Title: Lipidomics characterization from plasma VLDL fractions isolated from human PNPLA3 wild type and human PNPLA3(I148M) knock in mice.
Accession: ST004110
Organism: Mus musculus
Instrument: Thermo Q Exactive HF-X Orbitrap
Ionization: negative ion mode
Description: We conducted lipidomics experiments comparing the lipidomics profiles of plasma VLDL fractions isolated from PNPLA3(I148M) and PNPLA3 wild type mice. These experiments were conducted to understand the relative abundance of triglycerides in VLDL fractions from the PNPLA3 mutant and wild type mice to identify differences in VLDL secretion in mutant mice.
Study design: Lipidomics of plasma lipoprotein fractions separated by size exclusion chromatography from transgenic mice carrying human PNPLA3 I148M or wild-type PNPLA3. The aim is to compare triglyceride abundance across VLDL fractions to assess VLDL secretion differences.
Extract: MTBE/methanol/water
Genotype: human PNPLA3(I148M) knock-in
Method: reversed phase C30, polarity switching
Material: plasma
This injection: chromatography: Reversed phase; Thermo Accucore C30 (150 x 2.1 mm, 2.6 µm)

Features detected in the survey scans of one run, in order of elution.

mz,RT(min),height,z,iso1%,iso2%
306.1062,1.16,5.8e4,-,-,-
624.8586,1.16,4.5e4,-,-,-
550.9452,1.18,5.2e4,-,-,-
228.1603,1.19,7.3e4,-,-,-
552.9423,1.21,5.6e4,-,-,-
221.0819,1.21,5.1e4,-,-,-
305.1189,1.22,7.3e4,-,-,-
258.1353,1.22,6.3e4,-,-,-
212.9790,1.22,4.8e4,-,-,-
209.1543,1.24,7.2e4,-,-,-
237.0757,1.24,5.0e4,-,-,-
285.8535,1.25,1.6e5,-,-,-
236.9297,1.25,9.9e4,-,-,-
227.0282,1.25,5.1e4,-,-,-
215.1283,1.25,5.1e4,-,-,-
249.0060,1.27,1.8e5,-,-,-
213.0555,1.27,1.2e5,-,-,-
253.1447,1.27,1.0e5,-,-,-
295.1555,1.27,1.0e5,-,-,-
492.8566,1.27,5.0e4,-,-,-
322.9709,1.28,1.1e5,-,-,-
534.9315,1.28,4.7e4,-,-,-
324.9685,1.30,9.8e4,-,-,-
343.9953,1.30,6.3e4,-,-,-
249.0027,1.31,1.4e5,-,-,-
201.1130,1.33,1.6e5,-,-,-
248.8505,1.33,5.1e4,-,-,-
235.9192,1.34,5.1e4,-,-,-
249.2144,1.36,5.9e4,-,-,-
333.0772,1.37,8.7e4,-,-,-
236.1056,1.42,1.1e5,-,-,-
225.0081,1.42,6.7e4,-,-,-
215.0510,1.42,6.4e4,-,-,-
249.0065,1.43,1.8e5,-,-,-
248.9447,1.43,1.6e5,-,-,-
235.1703,1.43,5.8e4,-,-,-
242.0828,1.43,4.7e4,-,-,-
317.0824,1.45,8.9e4,-,-,-
455.1144,1.45,6.0e4,-,-,-
523.1016,1.46,1.6e5,-,-,-
325.0543,1.46,4.9e4,-,-,-
514.9215,1.49,4.6e4,-,-,-
221.8005,1.51,1.8e5,-,-,-
282.0984,1.51,1.3e5,-,-,-
272.8989,1.51,5.5e4,-,-,-
235.9332,1.51,5.0e4,-,-,-
248.8290,1.52,6.1e4,-,-,-
312.0429,1.54,6.7e4,-,-,-
212.9647,1.54,6.3e4,-,-,-
229.0374,1.55,6.0e4,-,-,-
239.9029,1.57,4.7e4,-,-,-
328.9042,1.58,4.6e4,-,-,-
209.8336,1.60,1.8e5,-,-,-
236.9299,1.60,1.3e5,-,-,-
275.8797,1.60,5.6e4,-,-,-
514.8939,1.60,5.2e4,-,-,-
550.9451,1.60,4.9e4,-,-,-
225.7956,1.61,1.3e5,-,-,-
293.1402,1.61,9.7e4,-,-,-
285.9092,1.61,9.0e4,-,-,-
225.0036,1.61,8.8e4,-,-,-
224.8951,1.61,8.1e4,-,-,-
362.8759,1.61,7.2e4,-,-,-
239.0672,1.61,5.1e4,-,-,-
224.8033,1.63,9.1e4,-,-,-
456.8980,1.63,5.4e4,-,-,-
289.0875,1.66,1.0e5,-,-,-
492.8559,1.67,4.8e4,-,-,-
238.0080,1.72,1.3e5,-,-,-
225.0066,1.72,8.8e4,-,-,-
250.1608,1.72,4.9e4,-,-,-
446.9064,1.73,6.4e4,-,-,-
249.0020,1.76,1.7e5,-,-,-
844.9472,1.76,7.4e4,-,-,-
248.9404,1.78,1.8e5,-,-,-
356.9140,1.78,5.7e4,-,-,-
458.8948,1.78,5.0e4,-,-,-
249.1168,1.79,4.9e4,-,-,-
260.9161,1.81,5.1e4,-,-,-
227.0281,1.84,6.8e4,-,-,-
411.1038,1.84,5.3e4,-,-,-
312.9208,1.84,4.7e4,-,-,-
233.1544,1.85,5.8e4,-,-,-
248.9494,1.87,1.1e5,-,-,-
250.1606,1.87,4.8e4,-,-,-
331.9732,1.93,5.2e4,-,-,-
552.9428,1.94,6.3e4,-,-,-
534.9318,1.97,5.5e4,-,-,-
304.9144,1.97,5.4e4,-,-,-
356.9141,1.97,5.4e4,-,-,-
590.8974,1.97,4.6e4,-,-,-
248.9435,1.99,1.6e5,-,-,-
256.9554,1.99,1.5e5,-,-,-
244.0553,1.99,6.9e4,-,-,-
311.1586,1.99,5.2e4,-,-,-
225.8971,1.99,4.8e4,-,-,-
394.8912,2.00,5.0e4,-,-,-
536.9748,2.02,4.9e4,-,-,-
262.9896,2.02,4.6e4,-,-,-
221.1541,2.02,4.5e4,-,-,-
225.0051,2.03,9.0e4,-,-,-
297.9853,2.03,5.6e4,-,-,-
210.8977,2.05,7.3e4,-,-,-
235.9192,2.05,6.2e4,-,-,-
283.1916,2.06,7.9e4,-,-,-
492.8560,2.06,6.1e4,-,-,-
542.8539,2.06,4.8e4,-,-,-
656.8227,2.08,5.4e4,-,-,-
576.8828,2.08,4.7e4,-,-,-
522.9103,2.09,5.0e4,-,-,-
392.8198,2.11,1.1e5,-,-,-
229.0079,2.11,5.8e4,-,-,-
248.9370,2.13,7.2e4,-,-,-
421.2272,2.13,7.2e4,-,-,-
343.9954,2.13,4.9e4,-,-,-
212.9789,2.13,4.7e4,-,-,-
200.9189,2.14,4.9e4,-,-,-
448.0424,2.14,4.8e4,-,-,-
249.0064,2.15,1.7e5,-,-,-
249.1169,2.15,5.5e4,-,-,-
486.9523,2.15,5.1e4,-,-,-
248.9449,2.18,1.6e5,-,-,-
227.9063,2.18,1.2e5,-,-,-
222.8976,2.18,1.1e5,-,-,-
359.9029,2.18,6.7e4,-,-,-
481.9237,2.18,6.4e4,-,-,-
248.9973,2.20,1.8e5,-,-,-
260.9160,2.20,5.0e4,-,-,-
844.9482,2.27,7.3e4,-,-,-
239.9029,2.27,5.6e4,-,-,-
446.7681,2.29,5.6e4,-,-,-
343.9953,2.29,4.6e4,-,-,-
248.9405,2.32,1.7e5,-,-,-
212.9648,2.32,5.6e4,-,-,-
561.8789,2.34,5.1e4,-,-,-
357.9045,2.35,1.2e5,-,-,-
304.9145,2.36,4.7e4,-,-,-
540.9231,2.36,4.6e4,-,-,-
249.0101,2.38,8.8e4,-,-,-
247.1053,2.39,6.0e4,-,-,-
243.0604,2.39,5.8e4,-,-,-
249.0019,2.41,1.6e5,-,-,-
248.8296,2.41,6.0e4,-,-,-
327.1807,2.41,5.7e4,-,-,-
582.9089,2.41,5.4e4,-,-,-
346.9967,2.45,5.6e4,-,-,-
248.9494,2.47,1.5e5,-,-,-
486.9519,2.48,4.9e4,-,-,-
250.9806,2.48,4.9e4,-,-,-
492.8559,2.50,4.8e4,-,-,-
380.9311,2.51,1.0e5,-,-,-
485.1401,2.51,7.8e4,-,-,-
556.8709,2.51,4.6e4,-,-,-
610.8431,2.56,6.3e4,-,-,-
590.8987,2.56,4.7e4,-,-,-
248.9451,2.59,1.6e5,-,-,-
640.8102,2.61,5.9e4,-,-,-
248.9406,2.64,1.5e5,-,-,-
347.8757,2.64,1.3e5,-,-,-
346.9968,2.64,5.5e4,-,-,-
249.0022,2.65,1.8e5,-,-,-
249.0146,2.65,5.4e4,-,-,-
522.9103,2.65,5.3e4,-,-,-
250.9807,2.66,7.1e4,-,-,-
652.8286,2.66,5.5e4,-,-,-
486.9525,2.66,4.7e4,-,-,-
236.9296,2.68,1.0e5,-,-,-
225.0040,2.70,1.1e5,-,-,-
229.0508,2.70,6.4e4,-,-,-
242.1765,2.70,5.5e4,-,-,-
301.5259,2.70,4.9e4,-,-,-
378.9330,2.71,1.7e5,-,-,-
505.9032,2.73,5.2e4,-,-,-
328.9043,2.74,6.2e4,-,-,-
262.9896,2.77,6.7e4,-,-,-
212.9790,2.77,4.8e4,-,-,-
602.8540,2.77,4.6e4,-,-,-
331.9731,2.79,8.6e4,-,-,-
204.9566,2.79,7.2e4,-,-,-
640.8107,2.79,6.5e4,-,-,-
249.2139,2.80,6.8e4,-,-,-
339.9045,2.82,1.9e5,-,-,-
249.1186,2.82,6.0e4,-,-,-
356.9140,2.83,6.2e4,-,-,-
248.8272,2.83,5.7e4,-,-,-
556.8713,2.83,5.5e4,-,-,-
390.8219,2.85,7.2e4,-,-,-
438.8079,2.85,6.0e4,-,-,-
249.0068,2.88,1.8e5,-,-,-
616.8704,2.88,5.1e4,-,-,-
550.9450,2.89,5.7e4,-,-,-
642.8068,2.89,4.9e4,-,-,-
244.0555,2.89,4.9e4,-,-,-
248.9973,2.92,1.7e5,-,-,-
225.0006,2.92,1.0e5,-,-,-
426.8862,2.92,7.7e4,-,-,-
248.8299,2.92,5.7e4,-,-,-
492.8559,2.95,6.2e4,-,-,-
239.9028,2.95,5.0e4,-,-,-
346.9975,2.96,8.4e4,-,-,-
285.9091,2.96,7.4e4,-,-,-
396.8916,2.96,5.5e4,-,-,-
248.9494,2.98,1.8e5,-,-,-
250.9809,2.98,6.5e4,-,-,-
214.8792,2.98,4.6e4,-,-,-
249.0051,2.99,1.9e5,-,-,-
540.9237,2.99,5.8e4,-,-,-
424.8885,3.01,1.8e5,-,-,-
248.7299,3.01,9.8e4,-,-,-
550.9452,3.02,8.8e4,-,-,-
340.2036,3.02,6.4e4,-,-,-
242.1766,3.02,5.0e4,-,-,-
225.0032,3.04,9.4e4,-,-,-
446.9064,3.07,7.2e4,-,-,-
610.8431,3.07,5.2e4,-,-,-
262.9896,3.07,4.8e4,-,-,-
561.8783,3.08,6.4e4,-,-,-
394.8912,3.10,5.9e4,-,-,-
586.8379,3.10,5.3e4,-,-,-
247.1054,3.13,5.7e4,-,-,-
204.9565,3.16,6.1e4,-,-,-
602.8533,3.16,5.6e4,-,-,-
494.8719,3.16,5.0e4,-,-,-
471.9429,3.16,4.5e4,-,-,-
249.0017,3.17,1.6e5,-,-,-
316.0965,3.17,4.5e4,-,-,-
294.9539,3.19,6.3e4,-,-,-
371.8764,3.22,1.1e5,-,-,-
249.0039,3.23,1.9e5,-,-,-
349.8735,3.23,1.0e5,-,-,-
346.9967,3.23,5.2e4,-,-,-
249.1207,3.23,4.5e4,-,-,-
239.0671,3.25,4.8e4,-,-,-
304.9145,3.26,8.3e4,-,-,-
470.9137,3.26,4.9e4,-,-,-
249.2139,3.29,6.9e4,-,-,-
640.8103,3.29,6.9e4,-,-,-
638.8139,3.29,5.2e4,-,-,-
346.9967,3.32,6.1e4,-,-,-
658.8196,3.32,5.9e4,-,-,-
249.1167,3.34,6.0e4,-,-,-
602.8535,3.34,5.7e4,-,-,-
522.9099,3.34,4.9e4,-,-,-
249.2207,3.34,4.8e4,-,-,-
227.0282,3.35,6.0e4,-,-,-
641.3783,3.35,5.6e4,-,-,-
249.0064,3.37,1.9e5,-,-,-
248.9451,3.37,1.9e5,-,-,-
508.8932,3.37,6.8e4,-,-,-
494.8531,3.37,5.7e4,-,-,-
312.9213,3.37,4.5e4,-,-,-
513.3695,3.38,8.9e4,-,-,-
652.8288,3.38,6.3e4,-,-,-
226.8007,3.38,5.0e4,-,-,-
348.8575,3.41,6.0e4,-,-,-
362.8759,3.41,5.6e4,-,-,-
262.9897,3.41,4.6e4,-,-,-
616.8704,3.42,6.8e4,-,-,-
396.8918,3.44,4.7e4,-,-,-
638.8129,3.47,6.5e4,-,-,-
239.0672,3.47,5.1e4,-,-,-
586.8383,3.48,5.0e4,-,-,-
224.9985,3.50,1.1e5,-,-,-
316.0963,3.50,4.9e4,-,-,-
301.5250,3.50,4.7e4,-,-,-
239.9029,3.51,6.7e4,-,-,-
304.9144,3.51,5.8e4,-,-,-
204.9564,3.51,5.1e4,-,-,-
514.8944,3.51,4.7e4,-,-,-
230.9559,3.53,9.9e4,-,-,-
236.9297,3.54,1.1e5,-,-,-
371.1189,3.54,5.7e4,-,-,-
590.8980,3.57,5.4e4,-,-,-
480.9611,3.57,4.5e4,-,-,-
212.9790,3.60,5.7e4,-,-,-
490.8592,3.60,5.4e4,-,-,-
225.0016,3.63,1.0e5,-,-,-
204.9564,3.65,6.6e4,-,-,-
248.8288,3.66,7.7e4,-,-,-
250.9806,3.66,7.7e4,-,-,-
285.9092,3.66,6.3e4,-,-,-
219.0984,3.66,5.8e4,-,-,-
303.9140,3.68,8.7e4,-,-,-
582.9091,3.68,8.2e4,-,-,-
362.8755,3.68,6.4e4,-,-,-
248.9494,3.71,1.9e5,-,-,-
356.8882,3.72,7.1e4,-,-,-
506.8722,3.74,5.5e4,-,-,-
248.8952,3.77,1.3e5,-,-,-
576.8826,3.78,6.3e4,-,-,-
229.0502,3.78,6.3e4,-,-,-
486.9520,3.78,6.1e4,-,-,-
248.9402,3.81,1.9e5,-,-,-
590.8974,3.81,5.8e4,-,-,-
243.0604,3.81,5.3e4,-,-,-
471.9427,3.81,4.9e4,-,-,-
470.9132,3.81,4.7e4,-,-,-
680.4151,3.83,1.6e5,1,42,-
225.0020,3.83,8.0e4,-,-,-
844.9479,3.85,7.2e4,-,-,-
249.1190,3.86,6.7e4,-,-,-
235.9192,3.86,6.2e4,-,-,-
490.8589,3.86,5.5e4,-,-,-
230.0415,3.86,4.8e4,-,-,-
376.0676,3.86,4.6e4,-,-,-
212.9789,3.86,4.6e4,-,-,-
272.0506,3.86,4.5e4,-,-,-
225.8969,3.88,5.9e4,-,-,-
522.9102,3.88,5.6e4,-,-,-
658.8197,3.88,5.3e4,-,-,-
362.8758,3.88,4.5e4,-,-,-
248.8302,3.89,7.2e4,-,-,-
272.8987,3.89,5.6e4,-,-,-
548.9481,3.89,5.3e4,-,-,-
312.9208,3.89,5.1e4,-,-,-
226.8008,3.89,5.0e4,-,-,-
262.9895,3.89,4.9e4,-,-,-
301.5252,3.90,4.7e4,-,-,-
226.9656,3.93,9.4e4,-,-,-
588.8351,3.93,7.0e4,-,-,-
304.9144,3.93,6.1e4,-,-,-
249.2136,3.93,5.4e4,-,-,-
219.0984,3.93,5.1e4,-,-,-
224.9978,3.95,9.8e4,-,-,-
229.0080,3.95,5.7e4,-,-,-
514.8939,3.96,6.6e4,-,-,-
249.1170,3.96,5.5e4,-,-,-
534.9315,3.98,6.9e4,-,-,-
393.9433,3.98,4.8e4,-,-,-
508.8932,3.99,7.0e4,-,-,-
204.9565,3.99,5.8e4,-,-,-
212.9790,4.01,5.4e4,-,-,-
227.0281,4.02,6.8e4,-,-,-
250.1604,4.02,5.5e4,-,-,-
490.8585,4.02,4.5e4,-,-,-
561.8779,4.04,7.2e4,-,-,-
219.0984,4.04,5.2e4,-,-,-
242.1765,4.05,6.5e4,-,-,-
556.8710,4.07,6.2e4,-,-,-
343.9957,4.07,4.9e4,-,-,-
248.9448,4.08,1.8e5,-,-,-
249.2200,4.08,5.7e4,-,-,-
542.8534,4.10,7.4e4,-,-,-
248.7301,4.13,1.0e5,-,-,-
356.8881,4.13,6.3e4,-,-,-
452.9233,4.13,5.0e4,-,-,-
248.8262,4.17,5.9e4,-,-,-
348.8581,4.19,1.3e5,-,-,-
362.8759,4.19,7.4e4,-,-,-
634.8812,4.19,5.7e4,-,-,-
481.9241,4.19,5.0e4,-,-,-
248.8954,4.20,1.6e5,-,-,-
272.0509,4.20,5.5e4,-,-,-
204.9566,4.20,4.9e4,-,-,-
301.5276,4.20,4.7e4,-,-,-
584.8409,4.22,5.8e4,-,-,-
480.9608,4.22,5.6e4,-,-,-
262.9895,4.22,4.8e4,-,-,-
248.8303,4.23,6.6e4,-,-,-
244.0551,4.25,5.3e4,-,-,-
504.8769,4.25,5.1e4,-,-,-
227.0281,4.25,4.9e4,-,-,-
460.8919,4.28,5.2e4,-,-,-
248.9064,4.31,1.5e5,-,-,-
338.2708,4.32,1.7e5,-,-,-
224.8034,4.32,5.7e4,-,-,-
415.9251,4.34,6.4e4,-,-,-
362.9415,4.34,5.4e4,-,-,-
490.8585,4.34,4.9e4,-,-,-
554.9389,4.34,4.7e4,-,-,-
426.8864,4.35,6.5e4,-,-,-
247.7943,4.37,5.2e4,-,-,-
249.2138,4.38,6.0e4,-,-,-
602.8533,4.38,5.7e4,-,-,-
239.9029,4.38,5.0e4,-,-,-
316.0965,4.38,4.7e4,-,-,-
249.0024,4.40,1.8e5,-,-,-
262.9897,4.41,4.5e4,-,-,-
226.9656,4.43,7.2e4,-,-,-
346.9974,4.43,6.8e4,-,-,-
285.9091,4.43,6.5e4,-,-,-
396.8915,4.46,4.8e4,-,-,-
294.9540,4.47,7.2e4,-,-,-
248.9494,4.49,1.8e5,-,-,-
249.2192,4.49,5.2e4,-,-,-
248.9450,4.50,1.9e5,-,-,-
506.8719,4.50,7.0e4,-,-,-
229.0081,4.53,7.5e4,-,-,-
584.8410,4.53,6.1e4,-,-,-
326.2705,4.55,1.1e5,-,-,-
236.9294,4.55,1.0e5,-,-,-
249.0100,4.55,1.0e5,-,-,-
480.9611,4.55,6.7e4,-,-,-
304.9145,4.55,6.0e4,-,-,-
356.8881,4.55,5.6e4,-,-,-
243.0604,4.55,5.5e4,-,-,-
548.8828,4.55,4.6e4,-,-,-
348.8579,4.58,1.1e5,-,-,-
438.8080,4.59,5.4e4,-,-,-
494.8527,4.61,5.9e4,-,-,-
